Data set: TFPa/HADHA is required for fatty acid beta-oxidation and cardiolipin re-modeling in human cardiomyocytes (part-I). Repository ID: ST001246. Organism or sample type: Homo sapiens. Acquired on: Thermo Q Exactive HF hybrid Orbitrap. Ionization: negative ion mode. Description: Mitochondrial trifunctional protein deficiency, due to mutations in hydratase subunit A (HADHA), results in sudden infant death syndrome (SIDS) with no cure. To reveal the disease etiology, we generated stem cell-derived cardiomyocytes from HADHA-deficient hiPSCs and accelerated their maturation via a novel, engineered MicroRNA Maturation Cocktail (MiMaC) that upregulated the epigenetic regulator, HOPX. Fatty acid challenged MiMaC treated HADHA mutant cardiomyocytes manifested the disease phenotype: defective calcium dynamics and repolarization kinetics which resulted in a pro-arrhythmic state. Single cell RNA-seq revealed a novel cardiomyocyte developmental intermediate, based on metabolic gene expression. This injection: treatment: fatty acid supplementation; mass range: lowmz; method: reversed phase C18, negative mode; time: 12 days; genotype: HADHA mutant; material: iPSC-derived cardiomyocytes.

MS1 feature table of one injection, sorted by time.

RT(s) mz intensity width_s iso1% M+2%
134 419.2395 3.8e5 3 - -
134 344.1355 2.5e5 5 - -
134 393.2849 1.9e5 6 - -
134 449.3126 1.7e5 4 - -
134 256.3115 1.7e5 2 - -
134 156.0558 1.6e5 4 - -
134 370.2785 1.5e5 2 - -
134 110.0348 1.3e5 2 - -
135 439.3068 4.8e5 3 18 -
135 121.0396 2.3e5 30 - -
135 425.2912 2.2e5 4 - -
135 491.3602 1.6e5 2 - -
135 315.2539 1.6e5 3 - -
135 127.0001 7.8e5 12 - -
135 144.0557 4.0e5 130 - -
135 134.0349 2.8e5 136 - -
135 212.1002 1.6e5 4 - -
135 373.2360 2.0e5 3 - -
135 341.2252 1.3e5 2 - -
136 106.0398 5.9e5 33 - -
136 387.2520 3.0e5 4 - -
136 143.0352 1.4e5 4 - -
137 212.1318 7.9e5 27 - -
137 121.9429 1.8e5 8 - -
137 116.9713 2.4e5 20 - -
138 405.2226 1.1e6 3 27 5
140 212.1282 5.7e5 8 - -
141 119.9458 5.0e5 4 - -
141 143.9904 2.0e5 8 - -
141 178.0614 2.0e5 40 - -
141 439.3068 1.3e5 3 - -
142 212.1346 4.8e5 8 - -
142 116.9273 1.3e6 2 - -
142 368.2472 1.6e5 5 - -
142 375.2753 1.0e6 4 25 -
142 365.2463 3.7e5 3 21 -
143 243.9531 1.7e5 9 - -
143 116.9273 1.2e6 6 - -
143 546.3185 3.2e5 4 42 -
143 522.2733 2.2e5 4 34 -
143 108.0191 1.4e5 20 - -
144 136.8906 1.9e5 11 - -
145 187.0091 1.6e5 26 - -
145 146.0349 1.4e5 8 - -
145 106.0398 5.9e5 23 12 -
146 212.0558 2.1e5 12 - -
146 363.2518 1.1e6 4 21 -
146 120.0555 4.7e5 27 - -
146 132.0556 4.1e5 114 - -
146 121.0395 2.6e5 8 - -
146 142.0400 2.5e5 66 - -
146 413.2676 2.3e5 3 - -
146 431.2393 1.9e5 2 - -
146 365.2309 1.8e5 4 - -
146 653.3023 1.3e5 3 - -
147 917.5486 7.4e5 3 50 17
147 439.3066 7.0e5 4 27 -
147 795.2748 6.0e5 4 40 18
147 132.0192 5.0e5 20 - -
147 425.2912 3.3e5 4 14 -
147 697.2908 3.2e5 3 - -
147 563.5052 3.0e5 3 51 -
147 400.2971 2.4e5 3 - -
147 613.5236 2.1e5 4 - -
147 393.2851 1.8e5 5 - -
147 447.1349 1.7e5 3 - -
147 173.8282 1.6e5 3 - -
147 327.2542 9.4e5 4 21 -
147 349.2361 5.1e5 4 25 -
147 212.0591 4.1e5 25 - -
147 445.2550 2.2e5 5 - -
147 135.0348 1.9e5 108 - -
149 118.0399 6.0e5 23 - -
149 165.9781 1.4e5 2 - -
150 611.5261 1.7e5 2 - -
150 212.0200 7.2e5 9 - -
150 102.9308 1.5e5 6 - -
150 433.3355 1.4e5 5 - -
151 212.0154 6.2e5 4 8 -
151 369.2408 5.7e5 5 21 -
151 344.1356 2.8e5 4 - -
151 429.1949 2.2e5 4 - -
151 139.0060 1.8e5 5 - -
151 220.0198 1.8e5 4 - -
151 115.9195 8.7e5 32 - -
151 122.0348 2.8e5 15 - -
151 449.3127 2.5e5 4 - -
151 491.3595 2.1e5 4 44 -
151 456.1824 2.2e5 4 19 -
151 143.9904 2.1e5 8 - -
152 212.9268 1.8e5 7 - -
152 211.2273 1.7e5 5 - -
152 105.0446 1.4e5 13 - -
152 121.9429 2.0e5 27 - -
153 465.3223 1.1e6 4 33 3
153 451.3068 5.0e5 3 33 -
153 441.2781 3.6e5 3 35 29
153 391.2629 5.0e5 4 21 33
153 439.3069 2.5e5 3 17 -
154 401.2910 1.3e6 4 28 -
154 212.0166 7.0e5 10 - -
155 269.2487 1.0e6 6 18 -
155 143.9146 2.5e5 23 - -
156 319.2644 2.5e5 4 23 -
157 212.0933 2.7e5 7 - -
157 212.0521 1.3e5 3 - -
157 119.9458 5.2e5 10 - -
158 146.9649 1.4e6 21 - -
158 136.8906 1.6e5 12 - -
158 116.9333 1.4e5 28 - -
160 465.3220 2.4e5 4 28 -
161 212.1301 7.3e5 6 - -
161 132.0192 4.4e5 3 - -
162 401.2910 9.6e5 3 28 -
162 391.2630 2.5e5 3 15 38
162 243.9532 2.1e5 23 - -
162 143.9904 2.2e5 17 - -
163 112.9844 2.3e5 38 - -
163 132.0192 4.7e5 10 - -
164 465.3047 4.4e5 3 29 -
165 127.0005 6.4e5 3 - -
166 157.1225 1.2e6 4 11 -
166 357.2802 1.1e6 3 27 -
166 120.0555 4.0e5 2 - -
167 239.0595 6.7e5 3 - -
167 313.0786 3.2e5 3 - -
167 212.0555 2.1e5 10 - -
168 120.0555 4.3e5 6 - -
168 223.0279 2.1e5 3 - -
168 212.0161 6.2e5 3 - -
168 106.0398 5.4e5 30 - -
168 415.3067 4.3e5 4 28 -
168 122.0348 2.5e5 33 - -
169 212.0221 2.9e5 2 - -
169 119.9458 4.5e5 4 - -
170 100.8264 1.3e5 3 - -
170 379.2620 1.4e6 3 24 33
170 212.0194 6.9e5 3 - -
170 395.2956 2.1e5 3 - -
171 119.9458 5.7e5 3 - -
172 188.9709 1.5e5 3 - -
172 116.9276 1.0e6 3 - -
173 132.0192 4.9e5 7 - -
173 116.9713 3.2e5 38 - -
173 295.2641 2.6e5 4 - -
175 132.0556 3.8e5 33 - -
175 386.3277 2.0e5 2 - -
175 121.0283 1.5e5 2 - -
175 372.3119 1.3e5 2 - -
176 139.0060 4.0e5 4 - -
176 370.2445 2.9e5 4 - -
176 102.9308 2.0e5 4 - -
176 316.1042 1.5e5 4 - -
176 441.3219 1.4e5 2 - -
176 223.0198 1.3e5 6 - -
176 127.0001 9.6e5 8 - -
176 212.0900 4.2e5 123 - -
176 220.0198 2.8e5 4 - -
176 246.9812 2.7e5 6 - -
176 181.0087 2.3e5 2 - -
176 599.5266 1.5e5 3 - -
177 100.8264 1.4e6 3 - -
177 163.1119 2.8e5 164 - -
177 222.9363 2.2e5 3 - -
177 302.0885 1.7e5 4 - -
177 146.0448 1.6e5 3 - -
177 204.9699 1.5e5 4 - -
177 344.1356 4.3e5 4 11 -
177 112.9844 2.8e5 13 - -
177 470.1980 1.8e5 3 - -
177 481.3307 1.7e5 4 - -
177 627.5577 1.6e5 3 - -
177 328.9844 1.5e5 2 - -
177 203.0568 1.4e5 3 - -
177 449.3125 7.2e5 4 35 -
177 491.3599 7.0e5 4 37 -
177 443.2107 2.5e5 2 - -
177 192.9579 1.6e5 3 - -
177 297.2438 1.4e5 3 - -
178 111.0188 1.5e5 4 - -
179 212.0557 1.8e5 4 - -
179 208.3506 1.3e5 10 - -
179 359.2804 3.8e5 2 - -
181 415.2834 2.9e5 3 34 -
181 401.2674 1.6e5 2 - -
181 134.8936 3.6e5 8 - -
181 212.0933 2.5e5 8 - -
183 127.0001 8.7e5 2 - -
183 351.2332 1.7e5 2 - -
184 146.9649 1.4e6 5 - -
184 467.3379 9.3e5 3 27 -
184 132.0192 4.5e5 26 - -
184 453.3226 4.3e5 3 23 -
184 243.9531 2.3e5 7 - -
184 116.0242 2.2e5 9 - -
184 301.2536 2.1e5 3 - -
184 443.2934 1.6e5 2 - -
184 215.8975 1.5e5 20 - -
185 127.0001 9.2e5 3 - -
185 750.3906 4.1e5 2 55 35
